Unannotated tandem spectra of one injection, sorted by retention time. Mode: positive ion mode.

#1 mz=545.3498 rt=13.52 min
184.026:0.10
268.302:0.10
278.132:0.11
281.222:0.14
301.163:0.12
311.335:0.11
312.228:0.12
447.437:0.24
461.338:0.11
481.305:0.17
499.699:0.21
500.374:0.24
527.447:1.00
528.673:0.19

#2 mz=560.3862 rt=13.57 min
363.408:0.14
461.235:0.14
462.389:0.14
479.317:0.31
487.387:0.17
497.513:0.62
500.337:0.18
502.497:0.18
515.427:1.00
524.425:0.13
525.536:0.16
529.816:0.13
542.405:0.57
543.487:0.37

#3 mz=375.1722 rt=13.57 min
263.047:1.00
319.109:0.84
375.172:0.19

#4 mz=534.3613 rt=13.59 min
195.003:0.06
375.172:0.09
376.175:0.45
377.178:0.57
431.234:0.08
432.237:0.48
433.240:1.00
474.872:0.03
475.243:0.06
488.299:0.11
489.303:0.75
534.360:0.27

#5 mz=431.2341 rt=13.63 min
98.984:0.93
149.046:0.02
208.953:0.21
210.950:0.10
263.047:0.08
319.109:0.56
343.017:0.04
361.025:0.08
375.172:1.00

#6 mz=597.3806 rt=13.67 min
355.182:0.43
356.117:0.17
386.319:0.15
454.477:0.17
480.588:0.21
495.412:0.22
506.378:0.38
521.374:0.18
534.364:0.63
541.135:0.18
552.453:0.43
561.405:0.19
579.317:1.00
580.395:0.38

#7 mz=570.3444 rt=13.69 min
104.107:0.03
125.000:0.03
184.073:1.00
185.077:0.32
186.077:0.20
552.334:0.02

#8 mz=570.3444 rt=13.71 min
183.989:0.55
184.987:0.21
185.990:0.13
385.247:0.11
507.389:0.02
509.301:0.03
514.319:0.03
525.422:0.06
550.441:0.03
552.332:1.00
553.466:0.06

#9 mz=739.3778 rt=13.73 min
527.494:0.33
531.460:0.41
545.521:0.43
554.543:0.36
609.404:0.28
645.401:0.27
654.188:0.25
658.519:0.33
676.911:0.37
679.454:0.27
681.100:0.33
683.404:0.39
721.507:1.00
722.589:0.48

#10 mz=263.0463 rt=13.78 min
77.100:0.10
125.155:0.11
134.875:0.07
161.112:0.06
183.113:0.14
184.953:0.08
202.995:0.12
205.102:0.14
218.213:0.07
221.057:0.15
222.033:0.28
229.047:0.05
245.123:1.00
245.851:0.05

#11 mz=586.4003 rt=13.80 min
431.253:0.09
485.904:0.03
487.278:1.00
505.398:0.02
512.080:0.04
523.331:0.07
525.326:0.03
526.340:0.24
527.406:0.02
530.295:0.03
541.313:0.05
545.257:0.10
568.406:0.09
569.509:0.20

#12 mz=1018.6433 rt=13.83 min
393.295:0.04
511.121:0.05
531.325:0.91
532.283:1.00
533.597:0.06
603.371:0.05
751.654:0.04
775.598:0.05
785.545:0.07
897.468:0.11
921.078:0.07
929.851:0.05
958.557:0.04
1000.820:0.16

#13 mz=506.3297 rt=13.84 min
117.868:0.03
124.976:0.04
184.074:0.05
212.020:0.04
225.009:0.04
319.096:0.04
349.658:0.04
368.317:0.04
375.171:0.10
376.176:0.33
377.178:0.60
432.237:0.25
433.240:1.00
489.303:0.71

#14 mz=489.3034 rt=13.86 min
257.194:0.02
264.051:0.03
319.109:0.07
320.112:0.23
321.115:0.21
375.177:0.07
376.175:0.74
377.178:1.00
432.231:0.04
433.241:0.12

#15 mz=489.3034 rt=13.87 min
376.162:0.07
377.154:0.11
431.285:0.02
432.283:0.29
433.215:1.00
434.044:0.03

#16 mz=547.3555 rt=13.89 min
175.178:0.28
184.073:1.00
185.078:0.33
186.077:0.51
203.982:0.28
233.231:0.28
299.705:0.27
300.131:0.31
304.756:0.33
351.755:0.29
375.167:0.57
376.176:0.65
383.351:0.28
531.690:0.28

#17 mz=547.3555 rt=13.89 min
183.996:0.07
185.108:0.02
186.084:0.03
362.223:0.03
405.366:0.07
431.346:0.03
487.263:0.18
488.313:0.17
489.367:0.02
501.680:0.11
502.308:1.00
528.441:0.08
529.420:0.29
530.417:0.42

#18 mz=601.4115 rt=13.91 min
487.424:0.19
488.409:0.31
502.344:0.17
513.280:0.11
516.260:1.00
527.263:0.17
543.201:0.26
544.333:0.17
545.291:0.43
546.361:0.20
560.455:0.15
565.441:0.10
583.453:0.33
584.506:0.38

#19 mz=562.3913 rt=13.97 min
266.172:0.07
431.238:0.12
461.221:0.16
471.189:0.07
487.367:1.00
489.287:0.10
499.389:0.20
503.498:0.07
505.427:0.08
506.290:0.14
517.226:0.97
530.383:0.11
544.423:0.52
545.384:0.36

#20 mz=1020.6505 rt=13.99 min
424.099:0.33
530.138:0.44
710.382:0.35
714.314:0.41
784.642:0.49
860.053:0.48
900.624:0.32
928.525:0.51
929.670:0.70
932.484:0.62
939.665:0.34
952.564:0.37
985.146:0.47
1002.527:1.00

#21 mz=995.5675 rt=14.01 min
509.266:1.00
510.189:0.03
883.614:0.03
937.398:0.03
939.585:0.39
940.348:0.03
950.813:0.02
953.473:0.05
963.723:0.03
965.120:0.03
967.330:0.02

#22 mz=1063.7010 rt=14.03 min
457.363:0.11
516.427:1.00
520.508:0.26
568.402:0.12
570.336:0.55
804.462:0.21
928.594:0.13
960.637:0.13
963.623:0.14
978.554:0.11
990.221:0.11
1015.758:0.15
1027.708:0.15
1045.855:0.37

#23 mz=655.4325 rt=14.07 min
97.102:0.03
181.026:0.11
227.046:0.04
250.019:0.03
257.057:0.04
274.847:0.03
283.109:0.12
313.119:0.26
369.182:0.48
487.126:0.15
543.190:1.00
570.258:0.14
578.645:0.03
599.252:0.85

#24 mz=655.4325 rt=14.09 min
369.196:0.02
371.276:0.02
470.436:0.02
543.171:0.10
545.371:0.29
546.164:0.02
570.316:0.08
597.432:0.16
599.273:1.00
600.250:0.14
610.450:0.03
637.374:0.04
638.468:0.02

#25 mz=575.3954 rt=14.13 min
390.396:0.20
403.268:0.08
487.451:0.11
488.349:0.06
512.457:0.06
515.247:0.10
516.287:0.05
517.405:0.15
529.346:0.07
530.519:1.00
531.368:0.09
533.430:0.08
557.351:0.24
558.388:0.07

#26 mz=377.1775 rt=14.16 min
119.087:0.04
135.080:0.15
144.867:0.04
229.239:0.03
240.268:0.06
264.051:0.11
265.052:0.14
320.113:0.31
321.115:0.91
344.184:0.03
377.178:1.00

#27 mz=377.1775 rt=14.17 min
195.072:0.06
240.277:0.06
247.156:0.12
283.148:0.05
286.269:0.05
316.988:0.07
319.256:0.12
320.074:0.46
321.151:1.00
332.292:0.08
335.240:0.07
341.339:0.11
359.338:0.50
360.254:0.06

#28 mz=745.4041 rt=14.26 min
197.048:0.03
199.159:0.03
201.095:0.27
228.166:0.03
242.175:0.06
297.229:0.05
504.388:0.05
539.268:0.03
599.361:0.15
601.350:0.35
603.388:1.00
670.499:0.03
713.428:0.08
727.482:0.03

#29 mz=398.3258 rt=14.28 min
85.081:0.11
219.167:0.13
227.140:0.05
237.226:0.24
241.206:0.06
255.204:0.12
269.282:0.16
283.235:0.10
297.250:0.06
339.269:1.00
340.238:0.09
353.299:0.13
380.270:0.06
381.250:0.05

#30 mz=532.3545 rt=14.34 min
319.109:0.04
375.172:1.00
431.234:0.83
487.297:0.27
532.354:0.05

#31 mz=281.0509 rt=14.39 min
105.005:0.05
137.126:0.03
165.137:0.03
191.217:0.03
203.196:0.04
207.115:0.05
208.094:0.03
211.188:0.10
221.109:0.41
235.239:0.11
236.062:0.04
245.224:0.20
263.239:1.00
264.258:0.04

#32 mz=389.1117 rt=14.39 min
102.113:0.41
153.068:0.43
175.021:0.38
329.282:0.39
333.089:1.00
333.132:0.63

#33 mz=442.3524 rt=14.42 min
144.942:0.08
221.148:0.07
239.144:0.20
245.169:0.03
263.226:0.03
270.189:0.02
271.099:0.04
365.257:0.03
379.343:0.03
383.349:0.10
397.279:0.21
424.237:0.05
425.340:0.03
442.357:1.00

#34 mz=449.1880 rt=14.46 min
117.010:1.00
137.000:0.31
147.020:0.50
149.036:0.12
155.010:0.46
165.031:0.29
179.047:0.12
193.026:0.13
211.037:0.14
213.007:0.16
243.018:0.77
313.274:0.30
361.096:0.13
417.159:0.15

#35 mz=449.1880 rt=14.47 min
146.938:0.08
154.921:0.03
164.972:0.02
210.960:0.02
242.960:1.00
313.253:0.33
393.064:0.02
403.237:0.03
404.227:0.10
417.115:0.26

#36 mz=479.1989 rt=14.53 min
117.010:0.77
127.015:0.69
147.020:0.52
165.031:0.12
179.047:0.33
195.042:0.11
209.057:0.23
227.068:0.14
243.018:0.31
273.029:1.00
323.177:0.13
338.277:0.39
353.187:0.20
479.194:0.13

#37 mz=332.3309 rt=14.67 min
119.021:0.64
169.029:0.03
212.205:1.00
213.015:0.03
229.168:0.02
254.083:0.04
255.972:0.02
269.242:0.07
272.250:0.02
287.084:0.20
290.203:0.12
296.245:0.06
314.235:0.22
315.205:0.07

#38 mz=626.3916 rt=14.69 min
441.459:0.33
521.187:0.12
542.432:0.12
550.421:0.13
563.518:0.21
566.400:0.48
567.344:0.21
568.378:1.00
570.283:0.40
581.520:0.12
590.317:0.14
608.368:0.46
609.407:0.16
610.194:0.14

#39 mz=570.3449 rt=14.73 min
184.005:0.21
185.042:0.05
186.030:0.03
385.320:0.04
496.228:0.02
509.252:0.26
550.464:0.04
552.362:1.00
553.432:0.14

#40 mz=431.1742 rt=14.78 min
215.158:0.07
237.084:0.06
241.190:0.10
271.213:0.26
279.109:0.12
318.974:0.46
320.857:0.69
335.163:0.68
342.276:0.06
343.117:0.17
353.310:0.07
375.147:1.00
413.370:0.08
431.178:0.47

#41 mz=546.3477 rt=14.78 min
104.107:0.49
105.110:0.15
167.979:0.09
184.073:1.00
185.077:0.33
185.990:0.04
186.077:0.21
291.232:0.02
485.203:0.11
503.212:0.05
528.335:0.10
546.345:0.33

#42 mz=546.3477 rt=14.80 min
184.055:0.21
185.020:0.08
186.008:0.05
361.293:0.02
485.251:0.08
501.305:0.04
526.379:0.04
527.422:0.16
528.391:1.00
529.398:0.40
546.351:0.05

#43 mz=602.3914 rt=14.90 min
415.229:0.06
472.239:0.05
497.102:0.05
521.444:0.06
532.390:0.06
541.445:0.06
542.329:0.12
543.246:0.23
544.443:1.00
545.437:0.04
557.410:0.08
566.444:0.06
584.465:0.34
585.493:0.22

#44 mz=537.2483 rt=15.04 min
149.045:0.87
150.044:0.22
167.055:0.16
184.073:0.58
221.084:0.14
281.051:0.74
282.051:0.82
299.062:0.87
300.062:1.00
344.977:0.14
345.976:0.24
360.028:0.18
415.036:0.21
416.037:0.72

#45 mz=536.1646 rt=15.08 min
104.107:0.13
149.045:0.51
167.055:0.09
184.073:0.57
221.084:0.12
223.063:0.11
239.095:0.06
281.051:0.87
299.061:1.00
341.017:0.10
344.976:0.15
359.028:0.16
415.036:0.59
503.106:0.08

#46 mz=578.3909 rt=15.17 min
395.209:0.06
479.316:0.15
497.403:0.05
515.341:0.07
518.463:0.07
519.631:0.08
520.399:1.00
530.470:0.05
533.433:0.15
535.309:0.07
542.434:0.06
560.410:0.47
561.451:0.10
566.542:0.08

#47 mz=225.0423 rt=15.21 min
99.026:0.05
113.141:0.09
137.091:0.05
141.037:0.07
151.144:0.05
165.095:0.05
169.048:0.07
179.156:0.24
183.066:0.13
189.165:0.19
197.156:0.08
207.212:1.00
208.244:0.10
208.937:0.69

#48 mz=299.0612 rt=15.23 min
199.095:0.09
217.122:0.04
239.177:0.06
241.282:0.03
253.164:0.05
254.094:0.04
257.250:0.03
258.006:0.03
263.235:0.04
271.315:0.04
281.256:0.42
282.148:0.06
283.037:1.00
283.756:0.03

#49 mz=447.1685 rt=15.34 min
141.076:0.10
215.094:0.09
223.054:0.08
241.157:0.05
258.979:0.11
271.186:0.18
279.133:0.19
289.089:0.18
307.218:0.05
335.145:1.00
391.135:0.87
428.380:0.03
429.354:0.06
431.037:0.18

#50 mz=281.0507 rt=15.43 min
151.105:0.06
169.129:0.07
175.159:0.04
207.206:0.05
211.115:0.22
221.070:0.14
223.045:0.05
225.099:0.06
235.211:0.12
239.102:0.06
245.304:0.26
253.165:0.05
263.137:1.00
263.992:0.06

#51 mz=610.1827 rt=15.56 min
149.045:0.18
167.055:0.04
184.073:0.56
221.084:0.27
239.094:0.14
266.999:0.05
281.051:0.16
285.009:0.30
299.062:0.19
344.976:0.05
355.069:1.00
400.985:0.11
415.036:0.10
418.995:0.07

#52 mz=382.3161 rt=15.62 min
103.034:1.00
175.053:0.54
319.285:0.04
323.131:0.03
337.245:0.25
340.396:0.03
364.290:0.19
365.377:0.10

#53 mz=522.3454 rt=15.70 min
184.010:0.23
184.992:0.10
185.982:0.05
461.201:0.12
502.374:0.04
503.348:0.34
504.341:1.00
505.194:0.04

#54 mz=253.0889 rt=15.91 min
123.137:0.04
137.060:0.03
139.150:0.03
169.030:0.09
175.154:0.06
177.101:0.07
179.146:0.05
193.102:0.15
195.028:0.40
197.177:0.10
207.188:0.13
211.095:0.60
217.202:0.26
235.161:1.00

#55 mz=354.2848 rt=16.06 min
103.037:1.00
175.052:0.69
266.987:0.03
309.146:0.10
336.196:0.15
337.192:0.40

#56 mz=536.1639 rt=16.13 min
147.066:0.05
149.045:0.60
167.055:0.12
184.073:0.08
221.084:0.14
223.063:0.10
239.095:0.06
281.051:0.83
299.062:1.00
326.966:0.07
341.018:0.11
344.976:0.24
359.028:0.15
415.036:0.43

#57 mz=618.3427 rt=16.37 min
141.103:0.05
305.979:0.66
306.976:0.10
346.106:0.04
412.295:0.08
504.326:0.06
530.362:0.06
547.280:0.04
549.351:1.00
550.409:0.05
555.392:0.04
573.459:0.11
600.379:0.19
601.358:0.23

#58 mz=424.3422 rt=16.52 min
123.114:0.05
175.116:0.06
179.141:0.05
230.252:0.12
245.239:0.13
255.225:0.05
263.278:0.10
267.115:0.05
295.184:0.05
361.366:0.10
365.264:0.11
379.262:0.25
406.222:0.43
407.399:1.00

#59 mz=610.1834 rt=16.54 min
149.045:0.17
184.073:0.15
221.084:0.26
225.043:0.03
239.094:0.12
266.998:0.05
281.051:0.16
285.009:0.28
299.062:0.19
344.976:0.04
355.069:1.00
400.984:0.12
415.037:0.08
418.995:0.05

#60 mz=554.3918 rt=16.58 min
284.073:0.06
327.223:0.07
413.347:0.17
473.514:0.03
491.482:0.19
495.359:0.03
496.367:0.80
498.466:0.05
509.407:1.00
510.331:0.07
518.510:0.04
536.353:0.20
537.462:0.24
545.989:0.07

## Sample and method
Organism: Mus musculus
Acquired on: LTQ Orbitrap Velos Pro
Time: 7 days
Method: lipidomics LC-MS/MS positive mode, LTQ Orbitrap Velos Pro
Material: lung
Study: Mouse lung lipidomics response to a wild type infectious clone of H7N9 Influenza virus and mutants
